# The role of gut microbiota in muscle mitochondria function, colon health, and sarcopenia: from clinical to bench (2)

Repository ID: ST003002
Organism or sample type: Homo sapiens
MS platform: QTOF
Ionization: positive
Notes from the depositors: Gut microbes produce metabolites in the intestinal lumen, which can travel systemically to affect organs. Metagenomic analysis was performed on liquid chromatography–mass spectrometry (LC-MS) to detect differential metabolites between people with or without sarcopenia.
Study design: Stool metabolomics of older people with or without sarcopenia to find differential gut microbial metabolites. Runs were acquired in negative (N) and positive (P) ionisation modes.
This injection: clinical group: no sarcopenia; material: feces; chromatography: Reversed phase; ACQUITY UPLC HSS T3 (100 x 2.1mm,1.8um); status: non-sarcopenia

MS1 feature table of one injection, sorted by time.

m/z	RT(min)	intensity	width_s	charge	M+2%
174.051	1.54	7.2e2	4	-	-
78.023	1.54	3.9e2	21	-	-
246.995	1.55	5.1e2	4	-	-
159.993	1.55	4.8e2	118	-	-
287.972	1.55	4.1e2	3	-	-
126.999	1.55	3.4e2	10	-	-
53.020	1.56	8.4e2	37	-	-
205.969	1.56	8.0e2	4	-	-
174.150	1.56	3.9e2	3	-	-
283.983	1.56	3.2e2	3	-	-
181.097	1.57	1.3e3	7	-	-
74.932	1.57	3.4e2	3	-	-
302.206	1.57	3.2e2	3	-	-
318.163	1.57	2.9e2	2	-	-
131.930	1.57	7.6e2	23	-	-
248.092	1.57	5.3e2	7	-	-
342.155	1.57	4.0e2	37	-	-
242.139	1.58	6.2e2	6	-	-
250.107	1.58	5.6e2	10	-	-
153.041	1.58	4.9e2	6	-	-
70.943	1.58	2.9e2	3	-	-
158.081	1.59	7.7e2	9	-	-
337.172	1.59	2.7e2	5	-	-
219.134	1.60	1.5e3	6	-	-
184.060	1.60	9.9e2	8	-	-
183.112	1.60	4.6e2	6	-	-
122.070	1.60	2.9e2	3	-	-
164.070	1.61	8.6e2	22	-	-
183.051	1.61	8.2e2	5	-	-
282.134	1.61	8.1e2	7	-	-
212.101	1.61	3.9e2	4	-	-
159.970	1.61	3.5e2	22	-	-
259.940	1.61	3.2e2	6	-	-
175.028	1.62	8.0e2	101	-	-
113.964	1.62	7.4e2	58	-	-
244.129	1.62	6.4e2	8	-	-
267.135	1.62	5.6e2	17	-	-
181.072	1.62	3.8e2	3	-	-
115.952	1.62	3.7e2	28	-	-
265.116	1.62	3.6e2	4	-	-
294.133	1.62	8.9e2	7	-	-
138.092	1.62	6.9e2	9	-	-
387.126	1.62	6.3e2	4	-	-
192.066	1.62	3.7e2	3	-	-
322.176	1.62	3.4e2	4	-	-
252.123	1.62	3.2e2	6	-	-
270.134	1.62	3.2e2	5	-	-
151.122	1.62	3.2e2	5	-	-
277.086	1.62	3.0e2	2	-	-
177.948	1.63	6.3e2	27	-	-
131.129	1.63	4.4e2	4	-	-
166.050	1.63	3.7e2	8	-	-
280.107	1.63	3.3e2	3	-	-
158.020	1.63	2.6e2	10	-	-
70.981	1.64	9.4e2	80	-	-
125.026	1.64	7.6e2	47	-	-
145.008	1.64	6.1e2	61	-	-
96.962	1.64	4.0e2	12	-	-
129.055	1.64	3.7e2	4	-	-
229.119	1.64	3.1e2	10	-	-
264.122	1.64	2.4e2	4	-	-
187.065	1.65	1.1e3	43	-	-
112.953	1.65	6.1e2	53	-	-
150.091	1.65	6.0e2	11	-	-
202.144	1.65	5.2e2	6	-	-
132.958	1.65	5.1e2	50	-	-
143.071	1.65	4.2e2	5	-	-
329.255	1.65	3.9e2	4	-	-
300.105	1.65	3.1e2	4	-	-
54.987	1.65	2.9e2	3	-	-
131.950	1.66	1.6e3	65	-	-
70.958	1.66	8.4e2	66	-	-
171.966	1.66	7.2e2	56	-	-
143.019	1.66	6.8e2	54	-	-
314.181	1.66	6.6e2	6	-	-
373.196	1.66	5.1e2	8	-	-
297.102	1.66	4.4e2	3	-	-
153.979	1.66	4.2e2	42	-	-
206.081	1.66	3.5e2	4	-	-
70.943	1.66	3.0e2	5	-	-
260.159	1.66	1.0e3	6	-	-
180.101	1.66	8.7e2	13	-	-
298.114	1.66	6.9e2	2	-	-
331.950	1.66	4.3e2	50	-	-
238.107	1.66	4.2e2	15	-	-
148.076	1.66	3.9e2	5	-	-
111.984	1.66	3.8e2	46	-	-
272.937	1.66	3.0e2	8	-	-
102.969	1.67	9.0e2	99	-	-
214.118	1.67	7.5e2	7	-	-
192.102	1.67	5.6e2	12	-	-
74.932	1.67	2.9e2	4	-	-
284.099	1.68	1.2e3	3	-	-
199.108	1.68	1.2e3	4	-	-
246.145	1.68	7.8e2	7	-	-
122.965	1.68	4.1e2	15	-	-
200.023	1.68	4.0e2	37	-	-
112.050	1.68	3.8e2	5	-	-
190.086	1.68	3.5e2	5	-	-
243.134	1.68	3.5e2	3	-	-
166.073	1.68	3.5e2	4	-	-
232.003	1.69	1.6e3	58	-	-
142.062	1.69	1.3e3	4	-	-
182.081	1.69	6.0e2	10	-	-
138.055	1.69	4.2e2	5	-	-
128.951	1.69	4.1e2	23	-	-
239.142	1.69	2.9e2	7	-	-
212.092	1.70	4.9e2	12	-	-
180.088	1.70	4.0e2	2	-	-
238.143	1.70	2.9e2	11	-	-
96.044	1.71	4.8e2	5	-	-
321.150	1.71	4.4e2	5	-	-
248.129	1.71	3.8e2	5	-	-
270.141	1.71	3.1e2	3	-	-
191.102	1.71	4.8e2	4	-	-
225.123	1.71	4.8e2	32	-	-
252.999	1.71	3.7e2	4	-	-
190.144	1.71	3.0e2	3	-	-
273.108	1.71	2.5e2	4	-	-
171.981	1.72	1.2e3	6	-	-
175.107	1.72	1.0e3	4	-	-
231.017	1.72	8.9e2	5	-	-
229.038	1.72	5.9e2	5	-	-
196.046	1.72	5.7e2	5	-	-
178.048	1.72	3.7e2	3	-	-
189.992	1.72	3.4e2	23	-	-
215.139	1.73	1.1e3	11	-	-
177.013	1.73	9.6e2	5	-	-
212.023	1.73	8.4e2	5	-	-
143.118	1.73	5.9e2	4	-	-
312.180	1.73	4.7e2	5	-	-
116.070	1.73	4.6e2	27	-	-
353.172	1.73	4.3e2	4	-	-
268.965	1.73	3.9e2	4	-	-
251.139	1.73	3.9e2	12	-	-
203.972	1.73	3.9e2	4	-	-
296.113	1.73	3.5e2	13	-	-
318.002	1.74	1.1e3	4	-	-
87.044	1.74	7.7e2	5	-	-
56.966	1.74	6.5e2	14	-	-
252.123	1.74	6.2e2	4	-	-
227.995	1.74	4.9e2	4	-	-
249.011	1.74	4.3e2	3	-	-
240.123	1.75	1.3e3	6	-	-
287.061	1.75	4.4e2	3	-	-
275.079	1.75	3.9e2	2	-	-
115.039	1.75	3.9e2	3	-	-
242.102	1.75	3.2e2	4	-	-
210.075	1.75	3.1e2	4	-	-
128.046	1.76	9.4e2	3	-	-
222.112	1.76	8.7e2	8	-	-
166.073	1.76	6.6e2	2	-	-
118.086	1.76	4.9e2	4	-	-
255.134	1.76	4.9e2	8	-	-
215.040	1.76	4.7e2	4	-	-
266.139	1.76	4.6e2	10	-	-
257.096	1.76	1.5e3	11	-	-
203.059	1.76	1.3e3	3	-	-
170.081	1.76	9.7e2	8	-	-
170.002	1.76	4.3e2	2	-	-
85.029	1.76	4.2e2	8	-	-
299.162	1.76	4.1e2	5	-	-
100.944	1.76	4.0e2	61	-	-
203.092	1.76	3.8e2	3	-	-
151.061	1.77	1.6e3	3	-	-
218.117	1.77	1.2e3	5	-	-
184.108	1.77	7.8e2	3	-	-
127.086	1.77	6.9e2	7	-	-
318.165	1.77	4.9e2	4	-	-
236.128	1.77	4.5e2	6	-	-
274.176	1.77	3.0e2	3	-	-
185.128	1.77	2.6e2	2	-	-
215.990	1.78	4.5e2	27	-	-
185.081	1.78	4.1e2	14	-	-
362.159	1.79	1.2e3	6	-	-
249.124	1.79	7.9e2	9	-	-
186.113	1.79	4.9e2	4	-	-
284.149	1.79	4.4e2	8	-	-
297.101	1.79	3.2e2	3	-	-
192.962	1.79	3.1e2	3	-	-
220.097	1.79	3.0e2	2	-	-
279.170	1.80	8.1e2	4	-	-
190.988	1.80	3.8e2	26	-	-
198.076	1.80	3.3e2	3	-	-
119.035	1.81	7.5e2	4	-	-
324.144	1.81	5.0e2	8	-	-
156.139	1.81	3.5e2	2	-	-
158.021	1.81	2.8e2	3	-	-
339.039	1.81	8.9e2	4	-	-
175.008	1.81	7.1e2	3	-	-
188.068	1.81	4.7e2	4	-	-
286.036	1.81	3.6e2	3	-	-
387.126	1.81	3.5e2	2	-	-
149.060	1.82	1.6e3	4	-	-
91.055	1.82	1.4e3	4	-	-
204.033	1.82	1.3e3	4	-	-
93.070	1.82	1.1e3	4	-	-
267.028	1.82	9.1e2	4	-	-
210.050	1.82	7.7e2	4	-	-
208.133	1.82	6.7e2	7	-	-
